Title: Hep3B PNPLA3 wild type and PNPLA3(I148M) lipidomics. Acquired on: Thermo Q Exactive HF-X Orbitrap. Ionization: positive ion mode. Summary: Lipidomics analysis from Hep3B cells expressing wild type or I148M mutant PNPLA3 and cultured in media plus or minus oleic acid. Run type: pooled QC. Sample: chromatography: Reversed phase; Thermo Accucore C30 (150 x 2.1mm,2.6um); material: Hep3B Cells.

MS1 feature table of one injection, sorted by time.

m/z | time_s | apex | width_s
666.658 | 1235 | 2.5e6 | 9
719.648 | 1235 | 1.4e6 | 4
1008.857 | 1236 | 6.2e6 | 4
973.763 | 1236 | 5.4e6 | 4
935.805 | 1236 | 4.3e6 | 4
746.659 | 1236 | 3.1e6 | 12
961.482 | 1236 | 3.1e6 | 4
993.861 | 1236 | 2.5e6 | 6
238.210 | 1236 | 1.2e6 | 3
653.550 | 1237 | 5.4e6 | 4
1861.617 | 1237 | 4.5e6 | 7
822.753 | 1237 | 4.2e6 | 3
947.744 | 1237 | 2.7e6 | 3
663.453 | 1237 | 2.2e6 | 16
238.204 | 1237 | 1.6e6 | 3
384.326 | 1237 | 1.3e6 | 17
600.468 | 1237 | 1.2e6 | 10
684.612 | 1238 | 2.4e6 | 10
729.657 | 1238 | 1.7e6 | 7
923.744 | 1239 | 6.4e6 | 5
966.850 | 1239 | 3.5e6 | 6
683.656 | 1239 | 2.0e6 | 20
943.846 | 1240 | 6.7e6 | 5
225.699 | 1240 | 5.0e6 | 6
1785.584 | 1241 | 7.6e6 | 4
885.788 | 1241 | 6.0e6 | 5
225.706 | 1241 | 5.2e6 | 7
903.306 | 1241 | 4.3e6 | 5
225.957 | 1241 | 3.5e6 | 6
225.951 | 1241 | 3.2e6 | 6
896.913 | 1241 | 2.8e6 | 5
631.565 | 1241 | 2.4e6 | 16
302.789 | 1242 | 2.9e6 | 11
877.723 | 1243 | 7.1e6 | 5
214.429 | 1243 | 6.8e6 | 9
214.432 | 1244 | 6.7e6 | 13
885.460 | 1244 | 5.8e6 | 5
870.247 | 1244 | 5.6e6 | 5
932.829 | 1244 | 4.4e6 | 12
219.196 | 1244 | 3.7e6 | 6
219.202 | 1244 | 3.3e6 | 8
859.770 | 1244 | 3.3e6 | 5
219.453 | 1244 | 3.2e6 | 6
219.447 | 1244 | 3.0e6 | 5
843.572 | 1245 | 5.9e6 | 5
858.090 | 1246 | 5.3e6 | 6
212.943 | 1246 | 2.0e6 | 5
212.692 | 1247 | 3.4e6 | 5
212.698 | 1247 | 3.1e6 | 5
1716.513 | 1247 | 3.0e6 | 6
212.949 | 1247 | 2.2e6 | 4
1689.493 | 1248 | 5.0e6 | 4
1714.510 | 1248 | 3.0e6 | 4
979.850 | 1249 | 6.7e6 | 5
629.550 | 1249 | 6.1e6 | 7
1663.478 | 1249 | 4.6e6 | 4
606.553 | 1249 | 3.6e6 | 5
881.802 | 1249 | 3.4e6 | 4
914.817 | 1250 | 7.3e6 | 5
580.538 | 1250 | 6.6e6 | 5
523.472 | 1250 | 6.3e6 | 5
1697.553 | 1250 | 5.3e6 | 6
992.864 | 1250 | 4.0e6 | 4
845.699 | 1250 | 2.8e6 | 4
1030.880 | 1250 | 2.4e6 | 17
963.905 | 1250 | 2.0e6 | 17
933.831 | 1250 | 1.6e6 | 5
383.330 | 1250 | 1.2e6 | 5
601.518 | 1250 | 4.7e6 | 6
923.745 | 1250 | 2.9e6 | 4
930.783 | 1250 | 1.5e6 | 6
575.503 | 1251 | 5.9e6 | 10
1775.600 | 1251 | 5.5e6 | 10
1723.568 | 1251 | 5.4e6 | 7
1749.583 | 1251 | 5.3e6 | 7
1671.539 | 1251 | 2.9e6 | 5
959.850 | 1251 | 2.3e6 | 7
655.565 | 1252 | 1.7e6 | 10
700.606 | 1252 | 1.7e6 | 18
614.483 | 1252 | 1.4e6 | 21
703.655 | 1252 | 1.3e6 | 19
970.875 | 1252 | 8.8e5 | 5
985.818 | 1253 | 6.8e6 | 5
933.787 | 1253 | 5.2e6 | 9
665.598 | 1253 | 4.8e6 | 28
665.655 | 1253 | 4.5e6 | 19
681.582 | 1253 | 3.8e6 | 5
1839.630 | 1253 | 3.2e6 | 5
566.521 | 1253 | 2.9e6 | 5
663.453 | 1253 | 2.5e6 | 23
1891.663 | 1253 | 2.5e6 | 5
684.611 | 1253 | 2.3e6 | 20
1865.644 | 1253 | 2.3e6 | 5
949.760 | 1253 | 2.3e6 | 5
482.405 | 1253 | 1.7e6 | 11
683.657 | 1253 | 1.6e6 | 17
1056.894 | 1253 | 1.1e6 | 6
862.785 | 1254 | 6.3e6 | 4
1880.665 | 1254 | 4.2e6 | 3
1815.624 | 1254 | 4.2e6 | 11
937.762 | 1254 | 2.7e6 | 4
627.535 | 1254 | 1.7e6 | 4
632.568 | 1254 | 9.7e5 | 5
702.536 | 1254 | 9.1e5 | 14
690.618 | 1255 | 6.8e6 | 5
959.803 | 1255 | 5.0e6 | 6
1827.630 | 1255 | 5.0e6 | 10
1853.647 | 1255 | 3.7e6 | 10
1363.204 | 1255 | 3.6e6 | 3
972.857 | 1255 | 3.3e6 | 5
274.274 | 1255 | 2.5e6 | 20
1879.663 | 1255 | 2.0e6 | 9
1801.617 | 1256 | 5.4e6 | 8
666.658 | 1256 | 2.0e6 | 17
836.768 | 1256 | 2.0e6 | 4
313.321 | 1256 | 1.5e6 | 17
912.805 | 1256 | 1.3e6 | 5
911.801 | 1256 | 1.2e6 | 6
713.654 | 1256 | 9.6e5 | 11
1777.606 | 1257 | 4.3e6 | 10
891.717 | 1257 | 3.9e6 | 5
1768.556 | 1257 | 2.7e6 | 3
589.519 | 1257 | 2.3e6 | 11
222.700 | 1257 | 1.7e6 | 5
556.442 | 1257 | 1.2e6 | 15
222.957 | 1257 | 1.1e6 | 4
911.745 | 1258 | 5.4e6 | 6
898.640 | 1258 | 3.6e6 | 5
883.096 | 1258 | 3.5e6 | 5
884.085 | 1258 | 2.4e6 | 4
899.655 | 1258 | 2.3e6 | 5
759.672 | 1258 | 1.9e6 | 11
1589.414 | 1258 | 1.5e6 | 4
222.951 | 1258 | 1.4e6 | 3
222.706 | 1258 | 1.2e6 | 5
718.645 | 1258 | 4.2e6 | 15
644.495 | 1258 | 1.0e6 | 12
716.633 | 1259 | 5.5e6 | 6
1563.401 | 1259 | 3.4e6 | 8
872.279 | 1259 | 3.3e6 | 4
857.417 | 1259 | 3.0e6 | 5
1742.540 | 1259 | 2.5e6 | 4
858.406 | 1259 | 2.1e6 | 5
873.298 | 1259 | 1.9e6 | 5
216.447 | 1259 | 1.1e6 | 5
217.104 | 1259 | 1.1e6 | 14
216.452 | 1259 | 9.9e5 | 4
885.731 | 1260 | 6.4e6 | 5
563.503 | 1260 | 5.0e6 | 8
1716.525 | 1260 | 2.3e6 | 4
419.315 | 1260 | 1.6e6 | 15
216.196 | 1260 | 1.5e6 | 5
384.325 | 1260 | 1.2e6 | 13
216.202 | 1260 | 1.0e6 | 5
1685.553 | 1261 | 6.8e6 | 4
723.601 | 1261 | 4.4e6 | 17
537.488 | 1261 | 1.7e6 | 6
707.604 | 1261 | 1.4e6 | 12
1537.386 | 1261 | 1.3e6 | 11
1051.914 | 1261 | 1.2e6 | 5
282.279 | 1261 | 9.8e5 | 13
352.245 | 1261 | 8.2e5 | 5
546.284 | 1261 | 5.9e5 | 5
894.810 | 1262 | 4.3e6 | 4
1011.832 | 1262 | 3.4e6 | 6
1659.539 | 1262 | 2.4e6 | 4
729.658 | 1262 | 1.9e6 | 17
1062.905 | 1262 | 1.7e6 | 5
570.457 | 1262 | 1.6e6 | 23
860.719 | 1262 | 1.6e6 | 5
933.788 | 1263 | 4.2e6 | 5
1001.793 | 1263 | 3.4e6 | 4
1036.889 | 1263 | 2.7e6 | 5
760.582 | 1263 | 1.3e6 | 13
725.687 | 1263 | 1.3e6 | 8
630.618 | 1263 | 1.2e6 | 4
914.888 | 1263 | 1.0e6 | 4
584.473 | 1263 | 8.1e5 | 5
874.785 | 1263 | 7.8e5 | 5
742.649 | 1264 | 6.0e6 | 4
724.604 | 1264 | 1.9e6 | 16
719.648 | 1264 | 1.3e6 | 14
234.097 | 1264 | 1.0e6 | 11
947.802 | 1264 | 9.9e5 | 4
664.457 | 1264 | 9.2e5 | 7
994.877 | 1265 | 2.7e6 | 4
1058.909 | 1265 | 1.3e6 | 5
975.776 | 1265 | 1.3e6 | 5
1893.678 | 1266 | 2.9e6 | 4
526.431 | 1266 | 1.7e6 | 18
972.891 | 1266 | 4.9e6 | 4
971.878 | 1266 | 4.8e6 | 5
1867.668 | 1266 | 4.5e6 | 4
931.763 | 1267 | 7.2e6 | 4
204.959 | 1267 | 5.6e6 | 4
204.847 | 1267 | 4.3e6 | 4
205.070 | 1267 | 3.7e6 | 4
232.707 | 1267 | 3.5e6 | 6
232.714 | 1267 | 3.4e6 | 5
204.965 | 1267 | 3.3e6 | 4
232.965 | 1267 | 2.4e6 | 5
205.076 | 1267 | 2.1e6 | 5
232.836 | 1267 | 1.4e6 | 4
922.596 | 1268 | 6.3e6 | 6
214.429 | 1268 | 5.8e6 | 10
939.212 | 1268 | 5.6e6 | 5
923.587 | 1268 | 3.9e6 | 6
232.958 | 1268 | 2.8e6 | 5
913.818 | 1268 | 2.5e6 | 6
1823.608 | 1269 | 5.9e6 | 4
202.068 | 1269 | 5.1e6 | 4
201.957 | 1269 | 4.4e6 | 4
202.180 | 1269 | 3.9e6 | 4
202.074 | 1269 | 2.8e6 | 4
1842.652 | 1269 | 2.3e6 | 5
1797.590 | 1270 | 5.1e6 | 4
302.791 | 1270 | 1.8e6 | 13
960.859 | 1271 | 6.6e6 | 7
896.921 | 1271 | 6.0e6 | 5
912.848 | 1271 | 5.9e6 | 5
925.764 | 1271 | 4.5e6 | 5
897.913 | 1271 | 3.8e6 | 5
913.864 | 1271 | 3.7e6 | 4
226.204 | 1271 | 3.5e6 | 6
226.210 | 1271 | 2.7e6 | 5
226.455 | 1271 | 2.3e6 | 5
1771.570 | 1272 | 5.9e6 | 5
1528.405 | 1272 | 2.4e6 | 8
886.490 | 1273 | 5.3e6 | 4
871.242 | 1273 | 5.0e6 | 4
872.234 | 1273 | 3.4e6 | 4
899.745 | 1274 | 4.6e6 | 5
1744.556 | 1274 | 4.5e6 | 4
1503.389 | 1274 | 4.0e6 | 5
219.700 | 1274 | 3.3e6 | 6
219.706 | 1274 | 3.0e6 | 6
219.951 | 1274 | 2.5e6 | 5
1501.384 | 1274 | 5.7e6 | 7
214.427 | 1274 | 4.5e6 | 7
1719.544 | 1275 | 5.0e6 | 4
1475.369 | 1275 | 3.4e6 | 5
1527.400 | 1275 | 2.1e6 | 7
213.202 | 1275 | 1.7e6 | 5
213.447 | 1275 | 1.5e6 | 5
1693.526 | 1276 | 5.1e6 | 4
860.134 | 1276 | 2.5e6 | 5
684.611 | 1276 | 2.3e6 | 31
1754.618 | 1276 | 2.2e6 | 5
1504.393 | 1276 | 1.9e6 | 5
213.196 | 1276 | 1.8e6 | 5
1502.388 | 1277 | 7.5e6 | 6
1315.202 | 1277 | 7.2e6 | 5
873.730 | 1277 | 5.9e6 | 4
845.563 | 1277 | 2.5e6 | 5
994.878 | 1277 | 2.2e6 | 6
981.867 | 1277 | 2.1e6 | 5
658.509 | 1277 | 1.7e6 | 33
846.554 | 1277 | 1.7e6 | 4
570.457 | 1277 | 1.6e6 | 226
641.604 | 1277 | 1.3e6 | 6
608.569 | 1277 | 1.2e6 | 5
584.473 | 1277 | 1.1e6 | 14
1913.763 | 1277 | 9.5e5 | 5
600.467 | 1277 | 8.7e5 | 14
1237.155 | 1278 | 4.2e6 | 5
671.574 | 1278 | 2.2e6 | 4
1833.708 | 1278 | 1.6e6 | 4
1807.694 | 1279 | 7.1e6 | 3
1341.219 | 1279 | 3.6e6 | 6
1810.705 | 1279 | 3.0e6 | 3
614.587 | 1279 | 2.9e6 | 4
1859.721 | 1279 | 2.8e6 | 4
257.226 | 1279 | 1.8e6 | 4
936.807 | 1279 | 1.8e6 | 8
215.179 | 1279 | 1.6e6 | 4
680.480 | 1279 | 1.6e6 | 17
287.273 | 1279 | 1.5e6 | 6
1020.897 | 1279 | 1.3e6 | 5
540.447 | 1279 | 1.1e6 | 13
1269.130 | 1279 | 1.1e6 | 4
1014.852 | 1279 | 1.0e6 | 6
824.769 | 1279 | 9.7e5 | 12
565.566 | 1279 | 9.7e5 | 13
911.795 | 1279 | 9.2e5 | 4
217.105 | 1279 | 9.1e5 | 14
746.563 | 1279 | 7.6e5 | 13
273.185 | 1279 | 7.4e5 | 26
273.257 | 1279 | 6.8e5 | 5
1779.633 | 1279 | 6.5e5 | 6
968.865 | 1280 | 4.4e6 | 7
697.589 | 1280 | 2.9e6 | 4
987.834 | 1280 | 2.5e6 | 6
1813.651 | 1280 | 1.5e6 | 4
391.284 | 1280 | 1.3e6 | 16
1887.743 | 1280 | 1.2e6 | 4
259.242 | 1280 | 1.2e6 | 6
1885.735 | 1280 | 1.1e6 | 4
367.336 | 1280 | 9.4e5 | 12
723.510 | 1280 | 9.1e5 | 12
468.389 | 1280 | 7.2e5 | 13
672.525 | 1280 | 6.4e5 | 12
1003.809 | 1280 | 6.3e5 | 4
219.211 | 1280 | 6.1e5 | 6
949.818 | 1281 | 4.3e6 | 5
916.832 | 1281 | 3.4e6 | 6
383.367 | 1281 | 2.4e6 | 4
744.665 | 1281 | 1.4e6 | 4
965.794 | 1281 | 1.3e6 | 4
1567.433 | 1281 | 7.3e5 | 8
246.243 | 1281 | 5.5e5 | 12
871.773 | 1282 | 2.5e6 | 4
645.581 | 1282 | 2.3e6 | 5
383.330 | 1282 | 1.6e6 | 4
954.847 | 1282 | 1.4e6 | 6
1000.895 | 1282 | 1.4e6 | 11
1005.857 | 1282 | 9.4e5 | 12
977.794 | 1282 | 7.9e5 | 9
1806.654 | 1282 | 7.7e5 | 4
1303.202 | 1282 | 6.9e5 | 9
723.601 | 1282 | 6.1e6 | 17
890.817 | 1282 | 5.2e6 | 5
1367.233 | 1282 | 2.2e6 | 7
704.630 | 1282 | 1.5e6 | 226
964.906 | 1282 | 1.0e6 | 15
702.535 | 1282 | 9.3e5 | 26
1846.680 | 1282 | 8.7e5 | 7
1858.683 | 1282 | 6.9e5 | 4
384.347 | 1282 | 5.8e5 | 9
229.714 | 1282 | 5.7e5 | 4
974.873 | 1283 | 5.1e6 | 5
939.778 | 1283 | 4.4e6 | 5
862.821 | 1283 | 4.0e6 | 4
961.818 | 1283 | 2.6e6 | 9
902.818 | 1283 | 2.6e6 | 20
1820.668 | 1283 | 2.1e6 | 4
1419.266 | 1283 | 1.6e6 | 4
1393.250 | 1283 | 1.5e6 | 4
282.279 | 1283 | 1.3e6 | 27
617.550 | 1283 | 1.2e6 | 6
589.555 | 1283 | 1.0e6 | 4
739.576 | 1283 | 8.5e5 | 8
927.041 | 1283 | 8.5e5 | 5
1619.464 | 1283 | 6.8e5 | 7
229.708 | 1283 | 6.6e5 | 4
619.566 | 1284 | 5.1e6 | 7
942.848 | 1284 | 2.3e6 | 5
864.799 | 1284 | 1.8e6 | 5
1593.450 | 1284 | 1.1e6 | 5
256.263 | 1284 | 7.8e5 | 18
1832.668 | 1284 | 7.6e5 | 8
910.761 | 1284 | 6.6e5 | 4
591.534 | 1285 | 3.2e6 | 8
1793.645 | 1285 | 2.3e6 | 5
876.802 | 1285 | 2.2e6 | 18
512.416 | 1285 | 9.5e5 | 222
1568.438 | 1285 | 9.3e5 | 7
743.678 | 1285 | 6.4e5 | 5
948.857 | 1286 | 6.9e6 | 5
913.762 | 1286 | 5.4e6 | 5
1767.631 | 1286 | 2.3e6 | 5
850.784 | 1286 | 1.4e6 | 14
885.087 | 1286 | 1.3e6 | 5
900.682 | 1286 | 1.2e6 | 5
1039.865 | 1286 | 8.9e5 | 6
886.074 | 1286 | 8.0e5 | 5
901.699 | 1286 | 7.5e5 | 4
732.550 | 1286 | 7.3e5 | 12
1329.220 | 1286 | 6.4e5 | 9
970.879 | 1287 | 7.3e6 | 13
836.806 | 1287 | 4.1e6 | 5
996.894 | 1287 | 2.9e6 | 9
1060.926 | 1287 | 2.5e6 | 6
563.540 | 1287 | 1.7e6 | 5
614.483 | 1287 | 1.6e6 | 223
707.605 | 1287 | 1.4e6 | 15
760.672 | 1287 | 1.1e6 | 15
271.151 | 1287 | 1.1e6 | 9
1304.205 | 1287 | 8.4e5 | 8
504.041 | 1287 | 8.1e5 | 10
223.204 | 1287 | 6.2e5 | 5
727.670 | 1287 | 5.6e5 | 9
593.550 | 1288 | 4.6e6 | 5
565.519 | 1288 | 2.7e6 | 5
887.747 | 1288 | 2.4e6 | 5
923.846 | 1288 | 1.7e6 | 9
1742.619 | 1288 | 1.3e6 | 5
760.582 | 1288 | 1.0e6 | 26
381.351 | 1288 | 1.0e6 | 5
1079.946 | 1288 | 7.0e5 | 5
654.618 | 1289 | 3.5e6 | 4
1318.223 | 1289 | 1.6e6 | 3
1013.849 | 1289 | 1.5e6 | 5
756.664 | 1289 | 1.0e6 | 4
1355.235 | 1289 | 8.7e5 | 4
1022.910 | 1289 | 7.8e5 | 4
204.098 | 1289 | 6.6e5 | 12
211.133 | 1289 | 6.3e5 | 12
399.250 | 1289 | 6.3e5 | 10
1291.202 | 1290 | 5.9e6 | 4
980.864 | 1290 | 3.7e6 | 4
